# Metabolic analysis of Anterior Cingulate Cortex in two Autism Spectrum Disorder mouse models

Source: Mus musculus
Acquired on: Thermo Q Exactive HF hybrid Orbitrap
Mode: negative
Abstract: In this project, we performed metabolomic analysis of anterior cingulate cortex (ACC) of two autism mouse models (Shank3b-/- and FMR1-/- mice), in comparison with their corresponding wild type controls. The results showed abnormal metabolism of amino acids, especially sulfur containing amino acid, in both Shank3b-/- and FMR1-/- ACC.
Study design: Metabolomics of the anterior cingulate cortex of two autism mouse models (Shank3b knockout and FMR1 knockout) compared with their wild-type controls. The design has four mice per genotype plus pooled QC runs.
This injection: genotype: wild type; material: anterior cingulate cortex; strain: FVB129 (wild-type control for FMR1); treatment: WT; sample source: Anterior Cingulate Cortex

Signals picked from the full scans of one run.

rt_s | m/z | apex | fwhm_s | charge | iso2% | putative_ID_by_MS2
852 | 441.254 | 1.2e7 | 5 | 1 | 4 |
852 | 385.308 | 4.9e6 | 5 | 1 | 3 |
852 | 251.202 | 2.0e6 | 5 | 1 | - |
852 | 319.195 | 1.4e6 | 5 | 1 | - |
854 | 485.280 | 6.4e6 | 5 | 1 | - |
854 | 223.029 | 1.7e6 | 6 | - | - |
854 | 529.306 | 3.8e6 | 4 | 1 | - | C24H49O10S-
854 | 299.202 | 1.5e6 | 4 | 1 | - |
855 | 573.332 | 2.2e6 | 5 | 1 | - |
856 | 239.202 | 6.4e6 | 6 | 1 | - |
856 | 617.359 | 1.3e6 | 5 | 1 | - |
857 | 295.228 | 1.2e7 | 5 | 1 | 2 | C18H31O3-
858 | 325.185 | 1.3e8 | 6 | 1 | 4 | C18H29O3S-
858 | 425.110 | 1.4e7 | 6 | 1 | 6 |
858 | 343.141 | 1.9e6 | 36 | 1 | - |
859 | 293.180 | 5.9e7 | 5 | 1 | 4 | C14H29O4S-
859 | 393.105 | 4.3e6 | 5 | 1 | - |
860 | 297.244 | 7.6e6 | 6 | 1 | - |
860 | 411.323 | 3.4e6 | 6 | 1 | - | C23H43N2O4-
861 | 271.228 | 1.8e7 | 5 | 1 | - |
861 | 219.176 | 1.2e7 | 7 | 1 | 1 |
861 | 341.180 | 2.2e6 | 5 | 1 | - | C18H29O4S-
862 | 227.202 | 1.9e8 | 5 | 1 | 1 |
862 | 568.269 | 5.7e7 | 6 | 1 | 6 |
862 | 410.238 | 1.4e7 | 5 | 1 | 4 |
862 | 619.290 | 1.3e7 | 5 | 1 | 7 |
862 | 549.402 | 3.7e6 | 5 | 1 | 8 |
862 | 325.217 | 3.4e6 | 5 | 1 | - |
862 | 685.209 | 2.2e6 | 6 | 1 | 14 |
862 | 510.163 | 1.3e6 | 5 | 1 | - |
862 | 590.251 | 1.2e6 | 5 | 1 | - |
863 | 301.218 | 1.4e7 | 5 | 1 | 2 | C20H29O2-
863 | 555.274 | 7.3e6 | 5 | 1 | 7 |
863 | 345.211 | 1.3e6 | 6 | 1 | - |
863 | 684.210 | 1.2e6 | 6 | - | - |
864 | 277.218 | 2.2e7 | 5 | 1 | 2 |
864 | 552.332 | 1.9e6 | 6 | 1 | - |
864 | 544.269 | 1.6e6 | 5 | 1 | - |
865 | 531.274 | 2.7e6 | 5 | 1 | - | LPG 20:4, C26H45O9P [M-H]-
867 | 524.279 | 7.3e7 | 5 | 1 | 5 |
867 | 399.170 | 7.6e6 | 14 | 1 | 11 |
867 | 459.192 | 3.3e6 | 13 | 1 | 11 |
867 | 265.218 | 1.4e6 | 5 | 1 | - |
868 | 500.279 | 2.9e7 | 5 | 1 | 5 |
869 | 626.348 | 9.9e6 | 5 | 1 | 6 |
871 | 253.218 | 2.4e8 | 6 | 1 | 1 |
871 | 297.244 | 2.1e7 | 5 | 1 | 2 | C18H33O3-
871 | 575.418 | 5.5e6 | 5 | 1 | 11 |
871 | 299.260 | 1.8e6 | 5 | 1 | - |
871 | 335.221 | 1.3e6 | 4 | - | - |
871 | 476.279 | 1.2e6 | 6 | - | - | LPE 18:2, C23H44NO7P [M-H]-
872 | 602.347 | 1.2e7 | 6 | 1 | 7 |
873 | 337.206 | 3.1e7 | 5 | 1 | - |
873 | 439.126 | 1.1e7 | 5 | 1 | 5 |
873 | 307.228 | 6.4e6 | 5 | 1 | - |
873 | 413.186 | 3.3e6 | 30 | - | - |
873 | 437.131 | 1.9e6 | 5 | 1 | - |
874 | 339.200 | 1.4e8 | 5 | 1 | 4 |
874 | 342.265 | 1.4e6 | 5 | - | - |
874 | 701.353 | 1.2e6 | 5 | - | - |
875 | 571.290 | 1.5e7 | 4 | 1 | 6 |
875 | 362.238 | 2.3e6 | 5 | 1 | - |
875 | 578.347 | 2.1e6 | 6 | 1 | - |
876 | 772.530 | 5.4e6 | 20 | 1 | - | C45H76NO7P [M-H]-
876 | 427.159 | 3.0e6 | 5 | 1 | - |
876 | 355.195 | 1.8e6 | 5 | 1 | - |
876 | 327.233 | 1.5e9 | 4 | 1 | 3 | C22H31O2-
876 | 649.434 | 4.5e7 | 4 | 1 | 16 | C37H61O9-
876 | 283.244 | 1.5e7 | 4 | 1 | - |
876 | 655.475 | 1.2e7 | 3 | 1 | - |
876 | 433.258 | 9.9e6 | 4 | 1 | - |
876 | 663.449 | 5.4e6 | 4 | 1 | 19 |
876 | 432.262 | 4.9e6 | 4 | - | - |
876 | 693.441 | 4.2e6 | 4 | 1 | 17 |
876 | 409.236 | 4.0e6 | 4 | 1 | - |
876 | 677.457 | 4.0e6 | 3 | 1 | - |
876 | 707.457 | 1.5e6 | 3 | 1 | - |
876 | 875.645 | 1.4e6 | 4 | 1 | - |
876 | 223.029 | 1.3e6 | 5 | - | - |
876 | 329.318 | 1.2e6 | 4 | - | - |
877 | 722.514 | 5.3e6 | 14 | 1 | 11 | C41H74NO7P [M-H]-
877 | 329.034 | 1.3e6 | 4 | - | - |
877 | 325.447 | 1.2e6 | 3 | - | - |
877 | 302.291 | 1.2e6 | 8 | - | - |
878 | 631.474 | 8.1e6 | 4 | 1 | 11 |
878 | 483.273 | 3.5e6 | 4 | 1 | - |
878 | 653.458 | 2.4e6 | 4 | 1 | - |
878 | 271.228 | 1.7e6 | 15 | - | - | C16H31O3-
878 | 822.567 | 1.4e6 | 3 | - | - |
878 | 552.295 | 1.2e6 | 4 | - | - |
878 | 241.218 | 3.8e7 | 4 | 1 | - |
878 | 522.284 | 1.8e6 | 5 | - | - |
878 | 570.285 | 1.2e6 | 5 | - | - |
879 | 381.232 | 1.7e7 | 4 | 1 | - |
880 | 303.233 | 3.2e9 | 4 | 1 | 2 |
880 | 625.433 | 1.1e8 | 4 | 1 | 14 |
880 | 607.474 | 2.8e7 | 4 | 1 | 11 |
880 | 639.449 | 1.1e7 | 5 | 1 | 16 |
880 | 409.258 | 8.2e6 | 6 | 1 | - |
880 | 669.441 | 5.1e6 | 6 | 1 | 19 |
880 | 259.243 | 4.0e6 | 4 | 1 | - |
880 | 408.261 | 4.0e6 | 6 | - | - |
880 | 798.567 | 3.9e6 | 4 | 1 | - |
880 | 304.840 | 2.7e6 | 5 | - | - |
880 | 301.640 | 2.5e6 | 3 | - | - |
880 | 968.634 | 1.9e6 | 4 | 1 | 35 |
880 | 305.093 | 1.9e6 | 4 | - | - |
880 | 301.389 | 1.8e6 | 6 | - | - |
880 | 929.624 | 1.7e6 | 4 | 1 | 31 |
880 | 480.193 | 1.6e6 | 4 | - | - |
880 | 479.195 | 1.4e6 | 5 | - | - |
880 | 967.634 | 1.3e6 | 2 | - | - |
880 | 724.416 | 1.2e6 | 5 | 1 | - |
880 | 437.251 | 1.2e6 | 4 | - | - |
880 | 156.359 | 1.2e6 | 4 | - | - |
880 | 423.274 | 1.2e6 | 4 | - | - |
881 | 485.283 | 2.9e7 | 5 | 1 | 5 |
881 | 629.457 | 7.8e6 | 4 | 1 | - |
881 | 385.236 | 5.6e6 | 5 | 1 | - |
881 | 403.159 | 4.5e6 | 4 | 1 | - |
881 | 851.646 | 1.9e6 | 5 | 1 | 37 |
881 | 301.398 | 1.8e6 | 6 | - | - |
881 | 305.084 | 1.6e6 | 5 | - | - |
881 | 523.218 | 1.5e6 | 5 | 1 | - |
881 | 668.444 | 1.3e6 | 4 | - | - |
881 | 697.473 | 1.2e6 | 5 | 1 | - |
881 | 723.417 | 1.2e6 | 6 | - | - |
881 | 683.457 | 1.8e6 | 5 | - | - |
882 | 381.214 | 1.2e8 | 32 | 1 | 6 |
882 | 321.193 | 3.4e7 | 23 | 1 | 6 |
882 | 452.279 | 1.4e7 | 5 | 1 | - |
882 | 299.259 | 3.0e6 | 5 | 1 | - |
882 | 421.118 | 2.6e6 | 30 | 1 | - |
882 | 367.198 | 2.4e6 | 20 | 1 | - |
882 | 727.368 | 1.2e6 | 6 | - | - |
882 | 279.233 | 5.7e8 | 4 | 1 | 2 |
882 | 601.434 | 1.9e7 | 4 | 1 | 14 |
882 | 425.259 | 1.0e7 | 5 | 1 | - |
882 | 361.236 | 1.8e6 | 4 | 1 | - |
882 | 301.218 | 1.6e6 | 4 | - | - |
882 | 568.326 | 1.4e6 | 7 | - | - |
882 | 419.228 | 1.3e6 | 17 | - | - |
883 | 335.209 | 1.8e7 | 34 | 1 | - |
883 | 597.306 | 6.4e6 | 5 | 1 | 8 |
883 | 379.215 | 3.2e6 | 20 | 1 | - |
883 | 615.449 | 3.2e6 | 4 | 1 | - |
883 | 388.254 | 3.1e6 | 5 | 1 | - |
883 | 670.395 | 3.0e6 | 5 | 1 | - | C31H61NO12P-
883 | 365.199 | 2.5e6 | 22 | - | - |
883 | 123.012 | 1.8e6 | 26 | - | - | C3H7O3S-
883 | 278.249 | 1.7e6 | 7 | - | - |
883 | 385.258 | 1.7e6 | 3 | - | - |
883 | 427.201 | 1.6e6 | 21 | 1 | - |
884 | 305.249 | 4.7e6 | 5 | 1 | - |
884 | 684.411 | 3.2e6 | 5 | - | - |
884 | 866.593 | 2.8e6 | 21 | 1 | - | PC 38:5, C46H82NO8P [M+CH3COO]-
884 | 652.384 | 1.2e6 | 5 | 1 | - |
885 | 469.285 | 4.5e6 | 6 | 1 | - |
886 | 522.284 | 5.2e6 | 7 | 1 | - |
887 | 509.289 | 4.7e6 | 5 | 1 | - |
887 | 489.278 | 3.1e6 | 5 | 1 | - |
887 | 513.311 | 2.3e6 | 5 | 1 | - |
888 | 554.347 | 8.2e7 | 6 | 1 | 6 |
888 | 267.233 | 4.2e7 | 5 | 1 | 1 |
888 | 329.249 | 3.1e7 | 5 | 1 | 3 | C22H33O2-
888 | 480.311 | 6.1e6 | 6 | 1 | 4 | C23H47NO7P-
888 | 409.236 | 5.0e6 | 6 | 1 | 4 |
888 | 570.342 | 2.5e6 | 6 | 1 | - |
888 | 540.331 | 2.1e6 | 6 | 1 | - |
888 | 608.358 | 1.4e6 | 7 | 1 | - |
888 | 594.342 | 1.2e6 | 7 | 1 | - |
889 | 160.936 | 3.4e6 | 10 | - | - |
889 | 572.300 | 1.8e6 | 6 | 1 | - |
889 | 478.295 | 1.6e7 | 5 | 1 | - |
889 | 816.578 | 2.2e6 | 14 | - | - | PC 34:2, C42H80NO8P [M+CH3COO]-
890 | 321.211 | 1.1e7 | 4 | 1 | 5 |
891 | 528.310 | 5.2e6 | 5 | 1 | - |
891 | 750.567 | 2.9e6 | 5 | 1 | 11 |
892 | 473.283 | 1.2e7 | 4 | 1 | 5 | C28H42O4P-
893 | 299.260 | 3.1e6 | 4 | - | - |
893 | 253.816 | 1.8e6 | 6 | - | - |
894 | 305.249 | 1.4e8 | 5 | 1 | 2 |
894 | 432.193 | 1.5e6 | 7 | - | - |
894 | 360.261 | 2.9e6 | 6 | - | - |
894 | 506.325 | 1.9e6 | 5 | 1 | - |
894 | 649.473 | 1.5e6 | 4 | 1 | - |
894 | 580.363 | 2.2e7 | 6 | 1 | 7 |
894 | 337.236 | 5.7e6 | 6 | 1 | - |
894 | 803.646 | 3.1e6 | 5 | - | - |
894 | 436.284 | 2.9e6 | 5 | 1 | - | C21H43NO6P-
894 | 577.433 | 2.7e6 | 6 | 1 | - |
894 | 256.467 | 2.3e6 | 3 | - | - |
894 | 254.008 | 2.2e6 | 2 | - | - |
894 | 431.196 | 1.7e6 | 6 | - | - |
894 | 881.623 | 1.5e6 | 5 | - | - |
895 | 255.233 | 2.7e9 | 5 | 1 | 1 |
895 | 591.449 | 2.6e7 | 5 | 1 | 13 |
895 | 511.474 | 1.2e7 | 4 | 1 | 6 |
895 | 776.583 | 1.0e7 | 4 | 1 | 15 |
895 | 317.251 | 7.1e6 | 6 | 1 | 10 |
